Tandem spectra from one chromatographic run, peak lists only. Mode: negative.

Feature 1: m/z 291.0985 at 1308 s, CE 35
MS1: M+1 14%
109.047 5.9
118.949 13.6
127.011 54.2
140.977 2.2
163.091 3.7
167.076 29.7
178.024 2.3
185.061 20.4
244.925 3.2
247.091 100.0
273.146 22.0

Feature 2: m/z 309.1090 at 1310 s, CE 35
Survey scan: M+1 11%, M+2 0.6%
127.913 100.0
180.072 3.8
291.120 83.4

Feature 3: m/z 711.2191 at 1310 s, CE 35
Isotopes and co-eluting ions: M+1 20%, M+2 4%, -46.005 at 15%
362.983 58.3
380.191 3.9
401.024 5.7
501.166 9.7
527.253 3.9
665.269 100.0
673.165 16.9
675.371 15.1
690.498 9.4
693.356 24.9
694.064 5.1

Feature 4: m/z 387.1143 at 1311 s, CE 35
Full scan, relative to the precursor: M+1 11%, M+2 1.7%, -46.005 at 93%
239.103 2.1
341.133 100.0
368.248 3.1

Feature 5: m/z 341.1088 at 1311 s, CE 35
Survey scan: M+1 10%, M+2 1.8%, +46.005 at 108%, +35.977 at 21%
100.924 5.2
112.982 16.8
118.947 18.1
124.989 2.8
130.983 7.4
143.017 16.4
148.909 4.5
160.957 15.5
178.972 100.0

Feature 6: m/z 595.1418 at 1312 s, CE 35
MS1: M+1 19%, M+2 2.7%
179.197 3.6
193.008 5.3
211.038 2.7
252.262 2.4
253.240 2.2
328.096 65.0
346.128 44.5
388.264 3.0
402.948 3.4
460.264 100.0
461.149 4.9
490.888 3.1
497.246 4.9
504.013 10.8
511.200 3.3
533.334 3.2
548.940 2.9
577.063 3.6

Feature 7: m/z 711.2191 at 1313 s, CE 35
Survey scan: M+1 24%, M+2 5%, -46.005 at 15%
330.991 8.8
362.971 28.9
366.369 4.1
529.228 6.2
567.500 13.5
576.240 9.0
582.390 6.7
625.235 12.7
665.319 100.0
673.536 14.7
675.275 3.2
692.181 3.3
693.107 34.2

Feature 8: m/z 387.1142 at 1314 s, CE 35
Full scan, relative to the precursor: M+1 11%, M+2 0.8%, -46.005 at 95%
341.134 100.0

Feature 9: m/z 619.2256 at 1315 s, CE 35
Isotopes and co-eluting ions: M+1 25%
309.137 72.7
310.159 100.0
574.266 17.6

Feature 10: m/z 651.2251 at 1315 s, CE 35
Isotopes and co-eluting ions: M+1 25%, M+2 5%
210.911 2.9
247.072 4.4
274.304 2.1
291.312 10.1
292.230 25.7
309.113 64.6
310.191 100.0
342.399 5.9
347.209 2.7
389.476 3.0
395.235 3.6
460.339 4.3
496.444 4.7
497.218 12.2
506.123 5.0
546.559 4.7
554.126 29.2
556.165 12.9
560.036 2.5
563.961 2.5
606.968 7.7

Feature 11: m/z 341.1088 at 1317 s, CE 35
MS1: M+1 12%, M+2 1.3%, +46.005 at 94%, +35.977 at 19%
100.910 8.8
102.972 3.8
112.893 23.5
118.979 17.9
125.056 4.5
130.930 9.3
143.049 27.3
160.926 22.3
178.944 100.0
281.255 4.7
295.228 3.2

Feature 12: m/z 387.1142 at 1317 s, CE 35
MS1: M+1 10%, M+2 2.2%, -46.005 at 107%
341.129 100.0

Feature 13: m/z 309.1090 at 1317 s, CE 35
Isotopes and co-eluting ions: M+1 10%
127.981 83.3
129.029 43.5
180.136 2.2
274.192 2.3
291.263 13.5
292.154 100.0

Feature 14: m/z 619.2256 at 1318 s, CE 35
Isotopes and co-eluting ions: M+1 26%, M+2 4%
291.298 13.1
309.145 100.0
310.221 62.9
532.098 3.3
552.828 3.7
574.298 2.9

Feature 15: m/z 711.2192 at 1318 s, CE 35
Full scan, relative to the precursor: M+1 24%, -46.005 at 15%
363.066 29.4
364.130 35.8
406.183 9.7
536.927 19.5
570.140 46.4
583.228 24.3
666.315 100.0
667.180 12.8
668.165 12.4
674.314 7.2
675.352 17.0
676.391 9.6
693.196 24.0
694.229 27.4

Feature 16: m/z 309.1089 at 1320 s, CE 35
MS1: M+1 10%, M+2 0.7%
127.939 77.2
128.932 36.0
181.094 2.6
291.150 17.5
292.124 100.0

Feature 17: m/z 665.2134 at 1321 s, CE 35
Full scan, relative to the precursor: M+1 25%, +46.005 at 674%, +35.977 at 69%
221.097 3.8
309.189 7.7
341.032 34.4
354.825 2.3
367.269 2.9
383.232 100.0
425.190 2.9
442.683 10.8
456.146 2.4
473.143 3.7
485.259 37.0
503.022 2.1
510.313 2.2
544.760 7.3
598.113 19.0
647.344 2.0

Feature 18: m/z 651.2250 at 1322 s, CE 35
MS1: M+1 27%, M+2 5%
203.122 3.9
291.211 9.3
292.014 11.6
304.918 8.1
309.195 100.0
310.220 85.4
320.207 6.0
332.895 4.7
342.198 21.1
346.286 2.3
409.264 6.7
478.145 5.7
545.760 4.5
556.100 3.9
605.007 11.1
606.185 4.5
622.576 5.6
634.172 13.8

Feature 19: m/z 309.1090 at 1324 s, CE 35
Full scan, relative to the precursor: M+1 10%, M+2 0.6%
127.904 80.6
129.013 38.6
181.054 3.1
274.107 2.9
291.085 11.9
292.194 100.0

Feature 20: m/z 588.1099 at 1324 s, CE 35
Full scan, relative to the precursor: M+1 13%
210.966 14.0
305.160 2.1
309.229 2.4
323.144 24.7
324.160 2.6
344.169 100.0
345.277 3.8
396.231 3.4
407.265 3.5
437.121 58.7
458.324 2.2
476.152 8.5
482.250 2.4
483.130 2.1
545.223 27.5
569.030 3.7
570.049 2.0

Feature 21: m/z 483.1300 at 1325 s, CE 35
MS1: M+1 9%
173.191 23.7
244.095 15.8
259.133 40.4
280.328 22.1
303.103 87.2
309.296 26.3
353.315 45.5
370.071 20.8
370.921 34.8
385.942 20.3
391.434 22.1
395.154 11.6
437.195 100.0
456.401 13.0
464.815 43.0

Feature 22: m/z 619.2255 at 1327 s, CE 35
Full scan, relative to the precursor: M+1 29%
291.116 19.5
309.146 100.0

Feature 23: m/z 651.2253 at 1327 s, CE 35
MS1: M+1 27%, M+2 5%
291.099 14.6
309.210 100.0
602.644 3.9

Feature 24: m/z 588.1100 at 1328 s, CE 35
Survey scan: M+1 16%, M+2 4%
210.911 10.4
323.104 11.8
344.123 100.0
362.118 4.5
394.426 6.5
437.141 57.6
438.075 2.0
476.249 3.1
541.400 2.2
545.283 10.6

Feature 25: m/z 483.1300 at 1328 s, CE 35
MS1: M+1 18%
173.019 100.0
174.007 30.3
274.952 38.9
285.138 12.0
301.864 16.0
303.252 65.3
309.343 61.3
341.280 39.4
392.948 35.9
394.998 54.6
436.350 39.3
439.300 38.4
449.448 65.8
463.215 58.8
464.787 82.0
465.467 44.0
473.232 11.3

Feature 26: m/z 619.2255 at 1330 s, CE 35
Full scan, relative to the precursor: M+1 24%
291.169 10.0
309.132 100.0

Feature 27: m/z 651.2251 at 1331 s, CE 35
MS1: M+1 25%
291.337 9.9
309.206 100.0
477.198 2.2
633.021 2.5

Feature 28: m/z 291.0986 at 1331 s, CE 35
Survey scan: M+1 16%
109.025 7.0
118.959 11.4
126.990 42.0
141.105 2.5
163.038 4.9
167.062 30.1
179.958 2.1
185.082 18.6
244.941 2.5
247.102 100.0
273.082 24.7

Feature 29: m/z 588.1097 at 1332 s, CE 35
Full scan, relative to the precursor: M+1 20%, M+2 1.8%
305.095 9.6
323.061 10.2
344.203 100.0
344.846 2.4
362.149 8.9
370.159 2.1
394.291 8.7
407.004 2.1
414.012 2.2
437.298 44.1
476.422 6.6
483.364 2.8
499.799 2.8
504.582 6.3
543.183 6.7
545.086 22.1
569.287 2.2

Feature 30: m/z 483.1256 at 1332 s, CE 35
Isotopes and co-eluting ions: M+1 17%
172.867 20.4
240.953 100.0
301.950 25.7
309.363 30.2
318.232 24.0
321.078 40.1
339.000 27.0
354.165 20.1
392.118 18.8
397.260 11.6
421.039 15.8
437.083 60.2
438.983 12.7
463.029 11.6
464.824 89.6
465.490 10.4

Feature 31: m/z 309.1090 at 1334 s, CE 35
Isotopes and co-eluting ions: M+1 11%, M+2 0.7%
127.910 100.0
167.062 2.6
180.069 4.0
273.070 2.0
291.115 93.3

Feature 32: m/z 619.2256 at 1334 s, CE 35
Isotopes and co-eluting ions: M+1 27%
291.222 12.4
309.147 100.0

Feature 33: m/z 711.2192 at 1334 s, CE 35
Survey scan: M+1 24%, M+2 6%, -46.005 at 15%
363.038 6.6
429.477 3.6
519.234 3.7
537.195 2.5
569.097 2.8
665.343 100.0
673.473 5.7
684.870 4.8
690.423 2.1
692.283 5.2
693.303 28.5

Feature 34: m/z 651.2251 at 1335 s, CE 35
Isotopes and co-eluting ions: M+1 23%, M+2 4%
291.221 12.1
309.129 100.0
562.962 3.3
615.451 2.2
632.580 2.1

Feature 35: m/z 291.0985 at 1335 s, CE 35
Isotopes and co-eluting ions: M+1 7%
109.022 6.0
119.001 12.2
126.892 47.6
141.028 6.8
162.937 2.9
167.066 26.9
185.006 15.9
244.970 2.3
247.148 100.0
273.105 21.4

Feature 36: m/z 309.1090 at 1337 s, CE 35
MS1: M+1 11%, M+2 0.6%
128.023 100.0
167.068 2.4
180.036 4.0
291.120 89.7

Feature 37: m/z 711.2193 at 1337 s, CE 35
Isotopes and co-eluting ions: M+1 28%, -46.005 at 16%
290.291 3.0
323.062 5.7
363.056 52.6
388.202 5.1
405.145 8.6
514.194 2.7
529.084 2.9
537.029 2.5
563.267 4.5
569.008 2.3
576.340 6.1
582.136 9.0
665.365 100.0
667.302 17.3
673.357 9.8
675.114 14.4
690.580 6.4
693.050 41.6
694.109 10.3

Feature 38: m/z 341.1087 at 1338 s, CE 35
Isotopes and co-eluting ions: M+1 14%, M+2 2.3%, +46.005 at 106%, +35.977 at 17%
100.941 10.0
112.947 25.4
114.960 2.7
118.980 9.4
124.854 2.2
130.937 8.0
142.942 16.3
148.987 4.1
160.916 20.4
178.924 100.0
294.808 3.1
296.881 4.5
308.951 2.6

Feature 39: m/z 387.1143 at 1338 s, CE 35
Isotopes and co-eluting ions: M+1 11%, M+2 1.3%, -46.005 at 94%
341.226 100.0

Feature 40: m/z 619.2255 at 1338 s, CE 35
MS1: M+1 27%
291.128 17.5
292.342 3.7
309.135 100.0
310.208 48.6

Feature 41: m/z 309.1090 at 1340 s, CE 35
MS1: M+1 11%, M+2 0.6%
127.935 100.0
167.108 2.5
180.111 3.5
291.140 88.3

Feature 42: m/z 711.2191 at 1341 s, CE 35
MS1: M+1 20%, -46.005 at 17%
363.122 100.0
665.364 28.7
673.159 88.3
692.990 41.8

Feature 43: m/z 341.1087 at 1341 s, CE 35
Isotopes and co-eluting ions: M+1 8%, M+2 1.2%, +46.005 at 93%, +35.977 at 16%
100.994 5.8
112.913 11.3
119.028 9.5
130.921 5.4
142.968 18.1
160.958 18.5
178.965 100.0

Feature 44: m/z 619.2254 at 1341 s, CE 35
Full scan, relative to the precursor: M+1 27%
179.953 2.0
291.211 14.8
292.293 6.3
309.153 100.0
310.214 37.8
574.117 3.0

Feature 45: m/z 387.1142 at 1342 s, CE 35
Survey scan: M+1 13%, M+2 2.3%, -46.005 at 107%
341.140 100.0

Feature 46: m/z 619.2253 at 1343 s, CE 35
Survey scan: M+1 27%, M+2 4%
291.241 5.0
292.014 16.9
309.266 91.2
310.284 100.0
458.318 2.7

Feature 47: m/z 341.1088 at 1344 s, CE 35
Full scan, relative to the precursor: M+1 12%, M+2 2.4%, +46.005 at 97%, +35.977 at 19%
112.952 12.0
118.948 17.3
130.888 4.3
143.002 22.4
148.895 3.7
160.935 18.2
178.994 100.0
281.130 2.8

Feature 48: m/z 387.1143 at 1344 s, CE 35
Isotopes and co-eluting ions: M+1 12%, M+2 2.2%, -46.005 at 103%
341.139 100.0

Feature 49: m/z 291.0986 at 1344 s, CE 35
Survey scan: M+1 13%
108.955 6.6
119.026 13.7
127.023 48.7
141.006 2.8
162.980 5.9
166.994 33.6
185.111 16.0
247.190 100.0
273.044 18.1

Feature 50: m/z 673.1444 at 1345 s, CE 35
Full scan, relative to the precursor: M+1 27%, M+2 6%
290.051 2.5
331.061 7.5
363.165 100.0
491.094 2.6
654.309 3.1
655.314 10.8

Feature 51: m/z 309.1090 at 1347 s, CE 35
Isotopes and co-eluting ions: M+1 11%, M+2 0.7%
127.908 76.4
129.046 44.8
168.125 2.4
179.939 2.5
181.098 4.7
291.195 17.7
292.119 100.0

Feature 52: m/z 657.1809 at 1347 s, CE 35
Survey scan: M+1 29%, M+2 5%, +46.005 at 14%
309.217 35.5
347.148 100.0
458.182 2.6
468.191 3.1
476.273 20.3
510.226 3.0
528.239 9.0
617.771 3.7
621.385 6.4
639.340 15.9

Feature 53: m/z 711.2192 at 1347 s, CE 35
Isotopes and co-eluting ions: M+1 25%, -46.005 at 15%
364.077 23.0
365.139 8.6
373.318 10.6
392.062 5.5
493.809 23.9
531.162 17.6
550.424 6.0
552.195 22.0
571.065 25.4
583.193 57.0
665.317 51.0
666.312 100.0
668.528 12.2
694.492 69.9

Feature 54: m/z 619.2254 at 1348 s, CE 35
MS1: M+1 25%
182.214 4.4
291.222 14.1
292.244 7.1
309.184 100.0
310.169 93.2
311.276 44.2
444.737 2.3
446.925 9.9
492.486 3.0
531.080 2.7
575.039 10.1
598.439 3.9
603.242 4.9

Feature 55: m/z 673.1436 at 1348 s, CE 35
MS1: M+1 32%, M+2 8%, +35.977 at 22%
254.922 2.6
331.217 5.2
363.115 100.0
364.092 2.4
492.261 2.5
543.924 2.1
654.268 2.7
655.151 17.7

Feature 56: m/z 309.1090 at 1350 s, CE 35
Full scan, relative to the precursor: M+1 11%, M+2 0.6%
127.942 78.1
128.930 37.5
180.088 2.3
181.108 2.5
291.072 13.4
292.127 100.0

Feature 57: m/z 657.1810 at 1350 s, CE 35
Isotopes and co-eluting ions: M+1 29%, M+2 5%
285.230 5.1
291.257 10.5
309.204 28.4
347.179 100.0
476.273 21.0
528.176 12.4
595.273 2.4
621.073 11.5
633.858 2.9
639.307 34.7

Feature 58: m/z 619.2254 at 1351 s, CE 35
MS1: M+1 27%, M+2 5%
248.150 2.8
275.318 4.4
291.167 19.2
292.167 9.9
293.165 4.1
309.173 100.0
310.180 58.2
311.213 41.7
383.058 2.2
458.117 4.2
531.255 3.0
575.516 3.2
580.123 2.1
585.425 2.3
591.636 2.2
603.313 8.6

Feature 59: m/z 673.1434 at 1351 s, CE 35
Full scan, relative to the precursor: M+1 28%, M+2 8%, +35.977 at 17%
331.267 6.2
363.175 100.0
491.959 3.2
606.201 3.2
654.345 4.9
655.215 13.3

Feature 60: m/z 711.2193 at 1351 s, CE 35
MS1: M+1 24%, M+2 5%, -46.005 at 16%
295.280 6.4
330.929 6.0
363.098 9.1
364.106 100.0
402.269 24.8
439.110 4.8
480.282 11.4
525.275 6.0
531.070 10.2
597.970 4.8
660.428 5.2
666.361 36.2
693.717 54.6
694.415 43.1

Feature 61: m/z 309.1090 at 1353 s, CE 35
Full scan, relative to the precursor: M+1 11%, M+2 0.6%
127.967 77.0
128.937 41.1
274.089 2.4
292.165 100.0

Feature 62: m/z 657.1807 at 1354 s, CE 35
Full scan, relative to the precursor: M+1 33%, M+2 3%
291.157 8.3
309.168 35.8
347.134 100.0
465.094 2.2
476.171 19.7
528.392 8.1
603.331 2.8
621.465 3.0
639.188 19.2

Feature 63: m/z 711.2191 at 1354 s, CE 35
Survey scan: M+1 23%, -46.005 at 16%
310.128 11.8
364.161 44.4
401.941 20.8
511.030 28.3
531.260 33.9
574.213 36.8
583.199 30.2
627.563 42.0
658.028 24.2
666.401 69.5
677.364 9.9
693.989 100.0
694.775 17.1

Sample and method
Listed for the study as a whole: food metagenome, blank sample
Acquired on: LTQ-FT (Thermo Fisher Scientific)
Sample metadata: food: Tofu; organism: food metagenome
Title: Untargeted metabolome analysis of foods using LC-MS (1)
